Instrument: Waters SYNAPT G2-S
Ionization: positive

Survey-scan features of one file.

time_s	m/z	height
361	236.169	1.3e3
361	239.127	1.3e3
361	183.117	1.0e3
361	360.182	8.6e2
361	232.996	8.1e2
361	414.268	6.9e2
361	457.208	4.6e2
364	435.162	1.3e3
364	410.270	1.1e3
364	205.122	1.1e3
364	181.073	6.2e2
364	423.199	5.1e2
369	427.157	1.8e3
369	203.143	1.8e3
369	239.163	1.6e3
369	185.116	1.0e3
369	211.132	8.2e2
373	163.075	2.0e3
373	385.146	1.8e3
373	117.070	1.8e3
373	279.157	1.8e3
373	143.086	1.6e3
373	509.268	1.4e3
373	121.065	1.4e3
373	141.071	1.3e3
373	185.133	1.1e3
373	157.102	1.0e3
373	169.101	7.7e2
376	217.122	1.7e3
376	275.200	1.6e3
376	429.172	1.6e3
376	499.215	1.0e3
381	261.148	1.6e3
385	129.069	1.7e3
385	232.997	1.6e3
385	118.066	1.6e3
385	213.164	1.5e3
385	508.155	1.3e3
385	171.117	1.2e3
385	137.096	1.2e3
385	197.132	8.5e2
385	325.198	8.1e2
385	351.215	6.9e2
389	130.050	2.0e3
389	427.193	1.4e3
389	395.240	1.2e3
389	173.098	1.2e3
389	539.281	1.1e3
389	307.154	1.1e3
389	407.204	6.8e2
393	145.102	2.1e3
393	247.170	1.8e3
393	305.172	1.8e3
393	109.102	1.8e3
393	355.136	1.7e3
393	335.185	1.7e3
393	231.137	1.7e3
393	173.096	1.6e3
393	363.179	1.6e3
393	273.184	1.4e3
393	231.175	1.3e3
393	163.112	1.3e3
393	425.216	8.8e2
393	229.158	8.4e2
398	135.081	1.8e3
398	249.147	1.7e3
398	314.175	1.6e3
398	551.244	1.6e3
398	303.158	1.0e3
398	191.144	9.8e2
398	345.167	9.0e2
402	553.260	2.0e3
402	249.185	1.8e3
402	337.162	1.2e3
402	339.178	1.1e3
402	333.168	9.1e2
402	509.238	7.7e2
405	263.163	2.0e3
405	595.348	1.7e3
405	217.159	1.3e3
405	183.117	5.5e2
410	175.112	1.9e3
410	297.129	1.5e3
410	193.123	1.4e3
410	261.184	9.1e2
410	333.206	8.5e2
410	289.179	7.5e2
410	375.214	7.3e2
410	241.195	4.9e2
413	386.289	2.0e3
413	321.168	1.9e3
413	393.224	1.6e3
413	319.191	1.6e3
413	353.194	1.3e3
413	439.229	9.9e2
413	189.128	8.3e2
418	175.148	1.8e3
418	201.164	1.7e3
418	537.266	1.4e3
418	349.200	1.3e3
418	347.184	1.2e3
418	227.179	8.2e2
418	373.198	8.0e2
418	409.219	7.9e2
418	287.163	7.7e2
418	335.221	6.4e2
422	429.245	1.4e3
422	377.229	1.3e3
422	427.232	7.9e2
427	479.224	2.1e3
427	159.118	2.1e3
427	215.180	1.7e3
427	199.148	1.7e3
427	207.138	7.8e2
427	457.239	7.5e2
427	259.169	5.3e2
430	533.271	1.6e3
430	479.273	1.6e3
430	140.996	6.0e2
430	308.207	5.7e2
430	252.160	5.7e2
430	181.072	5.3e2
434	190.933	5.2e2
434	321.242	4.1e2
438	279.232	1.5e3
438	201.957	5.3e2
438	519.254	4.9e2
438	470.243	4.1e2
438	497.234	3.8e2
442	370.204	1.6e3
442	383.169	9.5e2
442	221.153	8.7e2
442	533.310	8.4e2
442	471.255	4.9e2
447	495.255	1.3e3
450	191.143	2.4e2
455	405.224	2.0e3
455	464.284	1.7e3
455	112.967	5.0e2
455	347.220	2.3e2
458	537.303	1.6e3
458	465.284	5.9e2
458	351.254	5.3e2
458	504.275	4.5e2
458	138.972	3.1e2
458	130.050	2.5e2
458	275.164	2.4e2
458	233.079	2.4e2
462	194.118	1.5e3
462	179.107	1.0e3
462	433.184	4.1e2
462	291.195	2.6e2
467	491.260	1.1e3
467	140.962	3.1e2
467	359.220	2.2e2
467	205.159	2.1e2
470	350.254	1.8e3
470	207.110	4.4e2
470	293.172	3.7e2
470	182.058	2.3e2
470	280.097	2.3e2
475	329.229	6.0e2
475	153.068	3.5e2
478	421.219	1.4e3
478	137.965	3.3e2
478	144.983	3.1e2
483	235.168	5.7e2
483	194.116	5.2e2
483	116.975	3.1e2
483	305.210	2.8e2
483	245.880	2.6e2
483	109.971	2.2e2
483	226.158	2.0e2
483	227.126	2.0e2
483	178.121	1.9e2
486	239.163	1.2e3
486	345.204	5.7e2
486	215.125	5.0e2
486	186.186	4.1e2
486	142.990	3.8e2
486	361.144	2.9e2
486	430.244	1.7e2
490	307.188	1.9e3
490	149.061	7.4e2
490	351.213	4.5e2
490	105.034	3.8e2
490	157.084	2.8e2
490	233.078	2.5e2
494	335.219	6.9e2
494	125.973	3.6e2
494	230.143	3.4e2
494	123.092	3.4e2
494	133.931	2.2e2
494	128.959	2.0e2
494	317.209	1.9e2
494	289.127	1.4e2
498	367.246	8.7e2
498	215.890	4.4e2
498	239.089	4.1e2
498	221.118	1.7e2
